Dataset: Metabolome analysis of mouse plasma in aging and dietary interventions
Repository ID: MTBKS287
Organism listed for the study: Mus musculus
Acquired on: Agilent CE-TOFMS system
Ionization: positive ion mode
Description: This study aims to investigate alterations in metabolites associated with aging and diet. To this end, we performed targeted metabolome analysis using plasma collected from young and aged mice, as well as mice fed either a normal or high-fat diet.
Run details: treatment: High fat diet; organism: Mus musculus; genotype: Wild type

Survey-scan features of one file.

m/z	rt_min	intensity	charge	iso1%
94.332	36.42	2.2e3	-	-
163.132	36.43	6.4e3	-	-
405.101	36.43	5.1e3	-	-
66.432	36.43	4.8e3	-	-
336.105	36.43	4.1e3	-	-
66.578	36.43	3.9e3	-	-
229.141	36.43	3.5e3	-	-
290.585	36.43	2.7e3	-	-
134.080	36.43	2.6e3	-	-
228.198	36.43	2.4e3	-	-
388.101	36.43	2.3e3	-	-
128.037	36.43	2.2e3	-	-
290.078	36.44	6.3e3	-	-
209.560	36.44	6.1e3	-	-
201.569	36.44	5.4e3	-	-
204.582	36.44	4.3e3	-	-
387.610	36.44	4.1e3	-	-
298.081	36.44	3.9e3	-	-
58.037	36.44	2.6e3	-	-
246.579	36.44	2.6e3	-	-
373.122	36.46	4.0e3	-	-
107.069	36.47	5.3e3	-	-
97.028	36.48	6.3e3	-	-
229.134	36.48	3.6e3	-	-
246.573	36.48	2.3e3	-	-
66.587	36.49	3.9e3	-	-
388.110	36.49	2.5e3	-	-
219.036	36.50	3.8e3	-	-
202.564	36.50	3.7e3	-	-
273.169	36.50	2.3e3	-	-
100.080	36.50	2.2e3	-	-
169.041	36.51	3.2e3	-	-
425.110	36.51	3.1e3	-	-
381.115	36.51	2.4e3	-	-
87.080	36.51	2.3e3	-	-
107.073	36.52	4.9e3	-	-
385.283	36.52	3.7e3	-	-
391.119	36.52	2.6e3	-	-
328.112	36.52	2.5e3	-	-
289.256	36.52	2.3e3	-	-
